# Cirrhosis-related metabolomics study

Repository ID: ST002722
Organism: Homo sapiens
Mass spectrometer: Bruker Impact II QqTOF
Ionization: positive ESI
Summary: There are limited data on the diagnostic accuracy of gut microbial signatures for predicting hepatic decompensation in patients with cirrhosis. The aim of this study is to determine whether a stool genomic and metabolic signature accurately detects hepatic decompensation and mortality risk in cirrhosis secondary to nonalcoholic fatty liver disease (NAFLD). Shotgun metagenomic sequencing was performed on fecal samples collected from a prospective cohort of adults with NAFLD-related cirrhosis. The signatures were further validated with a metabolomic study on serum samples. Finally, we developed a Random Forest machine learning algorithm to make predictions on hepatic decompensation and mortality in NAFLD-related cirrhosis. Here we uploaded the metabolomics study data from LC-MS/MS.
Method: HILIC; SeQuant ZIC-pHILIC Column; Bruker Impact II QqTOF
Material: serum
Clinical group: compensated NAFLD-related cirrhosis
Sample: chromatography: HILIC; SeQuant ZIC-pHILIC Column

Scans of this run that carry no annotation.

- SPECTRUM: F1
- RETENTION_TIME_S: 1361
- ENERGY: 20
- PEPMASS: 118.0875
MZ, Abund
118.086, 100

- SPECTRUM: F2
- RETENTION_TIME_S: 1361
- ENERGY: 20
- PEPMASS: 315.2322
MZ, Abund
315.231, 100

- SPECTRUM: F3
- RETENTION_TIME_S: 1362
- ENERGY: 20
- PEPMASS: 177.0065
MZ, Abund
118.086, 100

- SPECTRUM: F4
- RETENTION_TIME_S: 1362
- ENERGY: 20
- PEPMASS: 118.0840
MZ, Abund
118.086, 100

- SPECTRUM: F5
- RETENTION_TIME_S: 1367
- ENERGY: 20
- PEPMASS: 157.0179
MZ, Abund
98.976, 100

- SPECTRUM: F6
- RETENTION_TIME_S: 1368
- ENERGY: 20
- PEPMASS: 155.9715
MZ, Abund
98.975, 100

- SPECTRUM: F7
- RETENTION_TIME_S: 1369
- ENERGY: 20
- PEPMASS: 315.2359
MZ, Abund
315.232, 100

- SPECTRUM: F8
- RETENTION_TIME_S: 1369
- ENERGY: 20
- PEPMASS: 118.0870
MZ, Abund
72.080, 40
118.086, 100

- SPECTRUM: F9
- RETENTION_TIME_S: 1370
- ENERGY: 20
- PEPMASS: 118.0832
MZ, Abund
118.086, 100

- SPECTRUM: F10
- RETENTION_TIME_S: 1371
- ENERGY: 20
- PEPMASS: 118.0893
MZ, Abund
118.087, 100

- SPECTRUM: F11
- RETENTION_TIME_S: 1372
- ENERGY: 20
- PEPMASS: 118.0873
MZ, Abund
118.086, 100

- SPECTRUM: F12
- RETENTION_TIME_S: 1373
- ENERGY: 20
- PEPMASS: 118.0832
MZ, Abund
118.086, 100

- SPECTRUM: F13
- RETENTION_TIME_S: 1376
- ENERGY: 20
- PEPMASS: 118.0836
MZ, Abund
118.087, 100

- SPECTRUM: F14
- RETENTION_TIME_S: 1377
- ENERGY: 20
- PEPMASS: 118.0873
MZ, Abund
72.081, 50
118.086, 100

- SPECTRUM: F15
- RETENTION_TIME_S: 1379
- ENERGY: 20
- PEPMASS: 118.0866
MZ, Abund
118.086, 100

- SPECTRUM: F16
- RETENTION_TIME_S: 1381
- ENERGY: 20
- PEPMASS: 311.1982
MZ, Abund
311.201, 100

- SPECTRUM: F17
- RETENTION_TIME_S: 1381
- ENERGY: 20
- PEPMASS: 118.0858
MZ, Abund
118.087, 100

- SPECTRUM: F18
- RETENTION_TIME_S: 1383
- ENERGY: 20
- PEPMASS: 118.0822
MZ, Abund
118.087, 100

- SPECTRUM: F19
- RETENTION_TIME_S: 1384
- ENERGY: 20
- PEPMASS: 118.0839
MZ, Abund
118.086, 100

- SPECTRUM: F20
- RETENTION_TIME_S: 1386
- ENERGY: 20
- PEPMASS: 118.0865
MZ, Abund
118.086, 100

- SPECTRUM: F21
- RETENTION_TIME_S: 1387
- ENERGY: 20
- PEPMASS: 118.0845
MZ, Abund
118.087, 100

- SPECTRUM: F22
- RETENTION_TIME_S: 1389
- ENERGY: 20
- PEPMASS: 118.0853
MZ, Abund
118.086, 100

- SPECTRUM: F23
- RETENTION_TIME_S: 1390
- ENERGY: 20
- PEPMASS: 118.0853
MZ, Abund
118.086, 100

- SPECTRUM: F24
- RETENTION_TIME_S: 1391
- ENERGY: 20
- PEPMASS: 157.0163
MZ, Abund
98.976, 100

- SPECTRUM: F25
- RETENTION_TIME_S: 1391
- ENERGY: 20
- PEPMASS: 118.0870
MZ, Abund
118.087, 100

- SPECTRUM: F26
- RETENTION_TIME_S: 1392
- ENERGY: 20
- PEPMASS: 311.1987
MZ, Abund
311.199, 100

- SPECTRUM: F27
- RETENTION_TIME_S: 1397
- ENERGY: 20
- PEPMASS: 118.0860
MZ, Abund
118.087, 100

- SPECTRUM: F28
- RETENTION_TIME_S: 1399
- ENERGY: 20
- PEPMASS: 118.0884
MZ, Abund
118.087, 100

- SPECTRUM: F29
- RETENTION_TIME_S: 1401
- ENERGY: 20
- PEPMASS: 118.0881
MZ, Abund
118.086, 100

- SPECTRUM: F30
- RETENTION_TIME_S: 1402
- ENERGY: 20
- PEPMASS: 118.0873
MZ, Abund
118.086, 100

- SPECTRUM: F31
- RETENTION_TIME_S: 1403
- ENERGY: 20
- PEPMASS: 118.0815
MZ, Abund
118.086, 100

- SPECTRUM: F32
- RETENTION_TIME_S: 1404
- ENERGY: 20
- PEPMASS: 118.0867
MZ, Abund
118.086, 100

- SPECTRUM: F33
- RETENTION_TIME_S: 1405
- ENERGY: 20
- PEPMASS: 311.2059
MZ, Abund
311.200, 100

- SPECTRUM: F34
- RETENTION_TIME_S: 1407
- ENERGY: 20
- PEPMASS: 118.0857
MZ, Abund
118.086, 100

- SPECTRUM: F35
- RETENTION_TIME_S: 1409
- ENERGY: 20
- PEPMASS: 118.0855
MZ, Abund
72.081, 45
118.086, 100

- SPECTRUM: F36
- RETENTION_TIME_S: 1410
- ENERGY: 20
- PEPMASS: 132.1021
MZ, Abund
86.098, 100

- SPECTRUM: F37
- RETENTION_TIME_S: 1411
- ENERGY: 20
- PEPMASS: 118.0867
MZ, Abund
118.086, 100

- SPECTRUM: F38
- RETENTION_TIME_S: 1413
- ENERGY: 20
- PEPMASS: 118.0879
MZ, Abund
118.087, 100

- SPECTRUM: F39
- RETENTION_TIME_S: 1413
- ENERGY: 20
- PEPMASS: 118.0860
MZ, Abund
118.087, 100

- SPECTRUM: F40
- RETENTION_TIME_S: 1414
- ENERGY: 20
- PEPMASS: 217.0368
MZ, Abund
98.976, 100

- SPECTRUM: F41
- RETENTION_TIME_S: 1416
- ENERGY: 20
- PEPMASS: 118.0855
MZ, Abund
118.086, 100

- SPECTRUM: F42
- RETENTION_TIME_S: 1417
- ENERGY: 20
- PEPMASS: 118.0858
MZ, Abund
118.087, 100

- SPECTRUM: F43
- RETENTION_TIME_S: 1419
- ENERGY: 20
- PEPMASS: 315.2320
MZ, Abund
315.231, 100

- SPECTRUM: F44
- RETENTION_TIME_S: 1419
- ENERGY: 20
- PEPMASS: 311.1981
MZ, Abund
311.200, 100

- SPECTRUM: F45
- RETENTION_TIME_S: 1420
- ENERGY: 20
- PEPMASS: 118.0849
MZ, Abund
118.087, 100

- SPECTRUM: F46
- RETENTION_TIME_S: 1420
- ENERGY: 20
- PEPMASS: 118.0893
MZ, Abund
118.086, 100

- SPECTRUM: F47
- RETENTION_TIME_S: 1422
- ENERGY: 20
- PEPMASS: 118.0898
MZ, Abund
118.086, 100

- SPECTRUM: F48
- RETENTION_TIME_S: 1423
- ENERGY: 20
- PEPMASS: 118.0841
MZ, Abund
118.086, 100

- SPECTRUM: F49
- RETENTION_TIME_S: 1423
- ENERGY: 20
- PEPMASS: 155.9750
MZ, Abund
98.976, 100

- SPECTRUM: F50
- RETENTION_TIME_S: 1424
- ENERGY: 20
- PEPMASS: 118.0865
MZ, Abund
118.086, 100

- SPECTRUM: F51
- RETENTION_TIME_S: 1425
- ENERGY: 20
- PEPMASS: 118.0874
MZ, Abund
118.087, 100

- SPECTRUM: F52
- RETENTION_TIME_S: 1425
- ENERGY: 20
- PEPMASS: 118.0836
MZ, Abund
118.087, 100

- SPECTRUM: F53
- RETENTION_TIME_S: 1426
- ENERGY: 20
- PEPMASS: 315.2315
MZ, Abund
315.232, 100

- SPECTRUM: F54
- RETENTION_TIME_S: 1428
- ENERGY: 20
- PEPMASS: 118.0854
MZ, Abund
118.087, 100

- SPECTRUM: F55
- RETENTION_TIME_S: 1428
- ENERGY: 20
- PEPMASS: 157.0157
MZ, Abund
98.976, 100

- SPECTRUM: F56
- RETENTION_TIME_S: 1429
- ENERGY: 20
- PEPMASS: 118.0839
MZ, Abund
118.087, 100

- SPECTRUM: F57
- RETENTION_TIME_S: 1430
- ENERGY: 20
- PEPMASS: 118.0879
MZ, Abund
118.086, 100

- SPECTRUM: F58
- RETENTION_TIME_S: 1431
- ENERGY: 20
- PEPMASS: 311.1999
MZ, Abund
311.201, 100

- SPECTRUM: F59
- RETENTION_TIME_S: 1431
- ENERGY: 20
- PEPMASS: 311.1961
MZ, Abund
311.201, 100

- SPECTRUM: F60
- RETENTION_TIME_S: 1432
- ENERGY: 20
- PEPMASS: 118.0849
MZ, Abund
72.082, 39
118.086, 100
